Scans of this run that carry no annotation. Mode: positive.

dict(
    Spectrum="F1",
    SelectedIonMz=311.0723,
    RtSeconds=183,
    msms=[(92.050,242),(93.056,33),(108.046,570),(109.048,48),(125.059,39),(127.052,66),(141.055,56),(154.063,154),(155.069,65),(156.013,167),(156.079,999),(157.079,57),(173.061,142),(218.024,135),(230.081,106),(245.106,278),(246.106,36)]
)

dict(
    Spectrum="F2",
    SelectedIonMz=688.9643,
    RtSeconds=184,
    msms=[(120.082,649),(129.102,999),(199.109,199),(226.128,499),(284.124,239),(331.161,484),(574.281,431),(600.300,304),(623.948,514),(624.150,588),(624.349,661),(624.551,296),(629.862,265),(630.114,230),(630.357,293),(644.349,436),(644.846,438),(645.362,217),(657.786,236),(686.383,683),(686.577,852),(686.782,550)]
)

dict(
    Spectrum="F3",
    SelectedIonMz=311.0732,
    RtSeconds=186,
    msms=[(92.051,276),(108.047,590),(109.049,32),(125.059,56),(127.052,56),(141.055,66),(154.064,161),(155.069,60),(156.013,169),(156.080,999),(157.080,54),(173.061,133),(218.024,138),(230.082,111),(245.106,275),(246.108,43)]
)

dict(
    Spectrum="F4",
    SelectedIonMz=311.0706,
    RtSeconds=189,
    msms=[(92.051,212),(108.045,354),(109.048,37),(110.057,39),(124.049,43),(125.061,43),(127.045,34),(141.054,34),(154.062,178),(155.075,95),(156.012,198),(156.078,999),(157.083,68),(173.060,275),(218.023,206),(230.082,117),(245.099,384),(246.099,45)]
)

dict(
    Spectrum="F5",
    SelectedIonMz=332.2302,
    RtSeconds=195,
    msms=[(85.029,999),(144.101,435),(255.159,712),(273.177,611)]
)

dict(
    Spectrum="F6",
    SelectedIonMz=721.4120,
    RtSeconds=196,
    msms=[(110.074,999),(120.081,490),(129.104,402),(136.078,207),(185.067,197),(195.088,318),(196.110,180),(201.120,226),(209.099,212),(212.100,197),(223.149,281),(228.128,191),(231.126,322),(245.080,182),(267.107,209),(294.145,193),(301.186,178),(308.167,410),(336.173,228),(358.118,199),(370.197,243),(398.213,203)]
)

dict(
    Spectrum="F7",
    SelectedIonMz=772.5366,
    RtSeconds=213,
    msms=[(103.053,200),(110.074,999),(113.068,155),(120.081,859),(129.103,799),(136.077,367),(169.101,155),(209.098,204),(216.134,198),(217.092,204),(234.129,153),(238.114,194),(240.130,255),(251.144,175),(269.115,210),(271.147,167),(292.129,155),(300.112,165),(304.179,151),(325.135,157),(352.184,196),(408.195,151)]
)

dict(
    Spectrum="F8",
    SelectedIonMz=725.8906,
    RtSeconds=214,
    msms=[(102.053,124),(110.072,790),(115.080,94),(120.081,340),(129.103,999),(132.081,112),(136.077,378),(143.113,139),(159.091,124),(195.086,92),(199.106,93),(212.126,124),(226.120,156),(227.105,113),(235.115,232),(239.142,95),(240.128,164),(257.136,100),(268.134,92),(277.150,97),(312.127,94),(398.203,97)]
)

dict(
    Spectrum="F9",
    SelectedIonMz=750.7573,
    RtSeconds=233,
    msms=[(110.073,639),(120.083,999),(129.102,739),(130.110,113),(136.077,506),(141.102,155),(159.090,207),(195.082,138),(201.122,186),(226.122,149),(227.104,106),(229.120,129),(240.138,203),(243.141,170),(283.143,174),(286.140,128),(301.143,106),(309.166,151),(329.175,113),(341.180,139),(349.188,129),(382.184,105)]
)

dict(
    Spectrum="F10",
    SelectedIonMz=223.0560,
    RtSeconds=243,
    msms=[(151.026,69),(169.030,79),(189.023,48),(191.002,615),(192.003,123),(192.989,62),(207.032,851),(208.029,293),(209.014,999),(210.009,204)]
)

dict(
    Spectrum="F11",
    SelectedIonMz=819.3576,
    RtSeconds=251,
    msms=[(110.073,659),(111.075,109),(120.082,899),(129.104,999),(136.078,324),(159.092,252),(183.144,130),(185.091,122),(195.086,119),(197.139,110),(201.116,106),(207.113,132),(211.147,161),(213.095,112),(215.134,110),(217.096,172),(240.137,155),(251.139,118),(297.150,147),(300.143,115),(310.154,119),(324.180,119)]
)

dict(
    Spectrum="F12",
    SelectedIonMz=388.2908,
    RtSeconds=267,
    msms=[(97.059,63),(103.039,57),(106.067,73),(107.075,78),(108.046,111),(144.102,244),(145.060,55),(153.084,90),(191.183,64),(203.109,57),(215.096,97),(229.109,999),(230.113,443),(231.123,356),(232.128,64),(293.070,163),(305.123,81),(311.224,374),(312.233,129),(320.151,141),(329.223,79),(386.125,590)]
)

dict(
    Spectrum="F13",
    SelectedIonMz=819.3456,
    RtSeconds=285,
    msms=[(110.074,364),(120.081,491),(129.102,999),(136.079,199),(143.117,193),(152.139,127),(159.088,198),(183.142,124),(195.087,154),(208.112,169),(215.139,159),(231.111,147),(237.134,135),(240.143,223),(242.194,116),(258.147,224),(265.122,117),(301.140,119),(350.207,116),(685.385,123),(688.374,130),(713.373,123)]
)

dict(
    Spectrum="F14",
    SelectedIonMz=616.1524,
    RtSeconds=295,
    msms=[(498.145,95),(555.162,78),(556.162,43),(557.162,999),(558.166,378),(559.171,68),(614.182,150)]
)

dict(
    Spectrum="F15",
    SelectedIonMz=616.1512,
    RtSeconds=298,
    msms=[(498.151,91),(499.151,51),(555.168,63),(557.164,999),(558.168,372),(559.168,78),(614.180,109)]
)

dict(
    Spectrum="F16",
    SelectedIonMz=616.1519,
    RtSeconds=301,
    msms=[(498.153,73),(499.151,31),(543.147,35),(555.166,67),(557.163,999),(558.167,329),(559.168,69),(614.180,130)]
)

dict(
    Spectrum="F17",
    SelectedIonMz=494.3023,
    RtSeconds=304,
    msms=[(104.109,132),(125.008,121),(148.124,53),(184.075,999),(185.078,123),(258.107,49),(311.262,129),(366.722,159),(417.217,78),(476.316,211),(477.326,62),(491.340,65)]
)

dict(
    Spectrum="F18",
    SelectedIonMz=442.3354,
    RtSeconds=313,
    msms=[(85.029,544),(110.119,357),(144.101,999),(151.150,357),(295.227,285),(383.272,589)]
)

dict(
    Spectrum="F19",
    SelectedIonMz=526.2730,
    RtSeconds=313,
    msms=[(91.055,61),(95.086,47),(98.985,64),(105.071,58),(107.087,40),(117.071,92),(119.086,60),(129.071,38),(131.084,32),(145.102,65),(171.119,40),(173.135,38),(185.076,38),(186.076,45),(223.151,33),(293.227,33),(354.277,292),(355.281,63),(385.271,999),(386.276,269)]
)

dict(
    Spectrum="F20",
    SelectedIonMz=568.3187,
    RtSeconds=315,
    msms=[(104.109,291),(125.001,229),(184.076,999),(185.077,73),(258.110,47),(385.274,33),(550.328,129),(551.329,48)]
)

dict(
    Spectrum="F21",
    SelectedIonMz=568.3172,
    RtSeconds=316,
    msms=[(104.108,291),(125.001,204),(184.075,999),(185.078,53),(258.110,56),(385.271,33),(507.243,62),(550.326,148),(551.330,71)]
)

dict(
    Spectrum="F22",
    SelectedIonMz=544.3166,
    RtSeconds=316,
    msms=[(104.108,160),(125.000,181),(184.074,999),(185.080,48),(258.115,49),(483.246,59),(526.325,163),(527.326,74)]
)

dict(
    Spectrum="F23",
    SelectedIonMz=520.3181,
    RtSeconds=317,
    msms=[(104.109,195),(125.001,213),(184.074,999),(185.078,180),(258.114,102),(309.859,39),(337.278,106),(502.330,170),(503.326,87)]
)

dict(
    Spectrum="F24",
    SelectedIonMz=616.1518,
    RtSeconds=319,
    msms=[(498.148,148),(499.154,35),(555.163,82),(557.163,999),(558.165,480),(559.174,70),(614.178,227)]
)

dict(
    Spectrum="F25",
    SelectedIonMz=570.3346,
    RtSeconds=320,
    msms=[(98.984,32),(104.109,102),(125.002,150),(184.075,999),(185.075,94),(258.111,59),(310.163,32),(550.334,58),(568.335,107)]
)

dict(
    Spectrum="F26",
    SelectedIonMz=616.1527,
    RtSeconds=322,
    msms=[(498.145,63),(499.146,38),(543.150,44),(555.166,86),(557.165,999),(558.165,286),(559.170,72),(614.184,165)]
)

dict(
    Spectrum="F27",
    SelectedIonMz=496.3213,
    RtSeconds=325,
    msms=[(104.108,272),(125.001,164),(184.077,999),(185.078,75),(258.112,39),(313.275,102),(478.328,94)]
)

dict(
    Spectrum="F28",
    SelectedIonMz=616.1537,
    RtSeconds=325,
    msms=[(498.144,65),(555.166,103),(557.163,999),(558.170,345),(559.164,79),(614.177,101)]
)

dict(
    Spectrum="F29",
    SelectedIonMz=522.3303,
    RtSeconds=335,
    msms=[(104.108,251),(125.001,140),(184.076,999),(185.078,67),(258.109,59),(339.291,103),(504.344,123),(505.345,47)]
)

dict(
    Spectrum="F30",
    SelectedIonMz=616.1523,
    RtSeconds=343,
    msms=[(453.684,42),(498.152,130),(499.156,91),(540.005,65),(545.147,38),(555.162,32),(556.197,31),(557.163,999),(558.166,456),(559.169,75),(574.151,30),(614.180,165)]
)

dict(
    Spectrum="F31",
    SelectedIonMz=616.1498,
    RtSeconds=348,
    msms=[(253.068,41),(351.358,40),(393.956,41),(497.121,44),(498.154,86),(499.149,66),(510.716,51),(539.995,113),(540.162,36),(543.146,60),(555.170,91),(557.160,999),(558.162,394),(559.175,37),(561.823,40),(572.151,44),(614.173,138)]
)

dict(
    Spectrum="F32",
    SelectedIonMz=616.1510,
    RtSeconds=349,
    msms=[(477.965,49),(498.154,170),(499.141,33),(512.158,45),(540.009,73),(555.181,55),(557.159,999),(558.164,435),(559.160,127),(570.560,48),(614.178,184)]
)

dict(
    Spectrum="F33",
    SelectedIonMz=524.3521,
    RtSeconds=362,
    msms=[(104.107,244),(125.000,158),(184.075,999),(185.077,48),(258.111,62),(341.308,96),(342.309,31),(506.359,150),(507.360,39)]
)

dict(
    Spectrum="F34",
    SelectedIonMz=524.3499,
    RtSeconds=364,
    msms=[(104.108,381),(124.999,166),(184.076,999),(185.078,87),(258.109,129),(341.309,202),(342.311,81),(447.286,34),(506.363,140),(507.356,41)]
)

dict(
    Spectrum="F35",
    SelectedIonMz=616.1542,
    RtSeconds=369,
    msms=[(272.879,67),(477.991,58),(497.132,50),(498.150,198),(499.156,96),(543.137,94),(544.133,48),(555.172,77),(556.175,75),(557.161,999),(558.166,538),(559.159,165),(614.182,73)]
)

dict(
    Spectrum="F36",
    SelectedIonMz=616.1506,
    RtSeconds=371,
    msms=[(228.052,90),(353.960,62),(415.987,62),(455.978,73),(470.130,57),(498.142,90),(539.999,140),(555.186,60),(556.184,106),(557.162,999),(558.169,464),(559.176,64),(614.181,99),(614.400,90)]
)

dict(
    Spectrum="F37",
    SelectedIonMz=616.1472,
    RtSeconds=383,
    msms=[(290.066,132),(484.777,119),(498.156,135),(499.156,219),(540.006,80),(555.162,93),(557.161,999),(558.163,434),(559.181,128),(614.187,154)]
)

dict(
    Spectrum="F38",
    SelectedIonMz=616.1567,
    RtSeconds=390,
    msms=[(497.138,122),(498.168,174),(539.998,207),(555.146,179),(557.167,999),(558.152,462),(601.171,179),(614.190,283)]
)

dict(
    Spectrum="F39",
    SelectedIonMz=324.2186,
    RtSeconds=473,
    msms=[(120.082,199),(162.093,127),(184.107,114),(211.135,199),(212.146,354),(213.120,119),(224.140,112),(226.133,138),(239.127,119),(241.145,334),(250.158,197),(252.139,182),(253.146,135),(256.174,438),(266.156,330),(267.158,392),(268.168,999),(269.180,212),(270.184,155),(294.187,161),(296.236,313),(309.210,205)]
)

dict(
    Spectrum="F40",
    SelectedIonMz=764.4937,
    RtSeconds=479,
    msms=[(91.054,51),(93.068,31),(119.087,31),(125.000,110),(131.085,59),(184.074,740),(185.078,120),(239.235,56),(282.280,72),(313.276,158),(314.276,37),(341.304,40),(354.275,144),(355.280,35),(385.274,83),(623.497,999),(624.505,492),(625.511,108),(627.531,46)]
)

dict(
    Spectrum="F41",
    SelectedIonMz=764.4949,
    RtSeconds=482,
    msms=[(95.084,61),(105.072,47),(117.071,40),(119.088,33),(125.001,60),(131.087,46),(184.075,593),(185.078,84),(239.237,64),(282.278,96),(313.274,161),(341.304,47),(354.277,113),(355.279,48),(385.271,70),(386.283,31),(623.501,999),(624.506,499),(625.510,108),(626.510,33),(627.534,59)]
)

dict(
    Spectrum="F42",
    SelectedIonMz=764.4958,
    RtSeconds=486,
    msms=[(93.069,42),(95.088,37),(109.102,34),(117.073,47),(125.001,79),(131.086,71),(133.104,32),(145.104,61),(184.076,811),(185.080,95),(282.283,119),(283.285,30),(313.283,139),(314.279,87),(341.311,41),(354.283,105),(355.283,65),(385.274,88),(623.505,999),(624.509,505),(625.510,105),(627.544,30)]
)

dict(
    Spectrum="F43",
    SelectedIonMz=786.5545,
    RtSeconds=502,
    msms=[(124.088,82),(125.003,73),(125.081,67),(184.074,999),(185.077,37),(505.331,30),(563.370,34),(649.522,42),(679.447,43),(783.545,52),(784.206,66),(784.544,65),(786.545,949)]
)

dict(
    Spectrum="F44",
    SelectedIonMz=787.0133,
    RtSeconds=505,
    msms=[(117.089,39),(123.093,67),(124.087,559),(125.003,75),(125.083,214),(184.075,999),(185.080,103),(383.146,37),(439.197,71),(495.257,170),(496.267,79),(551.327,113),(552.328,65),(563.372,38),(607.386,79),(649.513,38),(663.450,38),(783.526,57),(783.868,116),(784.192,43),(784.532,51),(784.873,51)]
)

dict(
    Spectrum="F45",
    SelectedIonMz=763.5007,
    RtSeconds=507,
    msms=[(100.111,268),(101.073,319),(124.997,148),(184.074,999),(185.075,95),(327.843,72),(380.223,70),(403.733,70),(417.234,79),(440.207,74),(475.280,79),(495.260,217),(496.279,72),(551.329,162),(552.327,199),(586.352,72),(607.382,136),(608.419,72),(623.499,100),(760.202,88),(760.511,280),(760.835,120)]
)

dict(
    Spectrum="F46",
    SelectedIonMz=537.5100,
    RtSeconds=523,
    msms=[(254.261,48),(281.293,92),(282.281,999),(283.282,202),(299.305,133),(301.190,32),(497.266,35)]
)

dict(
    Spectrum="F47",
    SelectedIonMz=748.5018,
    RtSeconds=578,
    msms=[(91.050,80),(95.085,177),(109.104,101),(117.071,149),(184.076,187),(266.283,222),(267.282,144),(279.269,127),(284.288,91),(354.273,77),(364.259,136),(365.252,76),(385.269,999),(386.278,276),(603.523,74),(604.548,146),(605.546,153),(606.549,60),(734.781,59),(744.852,64),(745.171,82),(745.510,130)]
)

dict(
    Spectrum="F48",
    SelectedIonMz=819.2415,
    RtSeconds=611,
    msms=[(120.083,561),(129.103,999),(187.144,283),(215.142,230),(229.080,418),(235.105,250),(249.119,312),(300.122,650),(301.118,296),(374.133,256),(447.180,334),(601.580,360),(601.843,252),(627.315,228),(664.684,234),(714.365,329),(716.678,279),(717.727,228),(783.547,323),(793.765,252),(795.756,409),(795.981,500)]
)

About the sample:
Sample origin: Mus musculus
Mass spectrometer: micrOTOF-Q II
Preparation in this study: Heart tissue extracted into aqueous and organic phases; analysed by LC-MS on a micrOTOF-Q II.
Strain: C3H/HeJ
Material: heart tissue
Treatment: infected with Trypanosoma cruzi
Extract: aqueous
Title: Determinants of Chagas disease progression
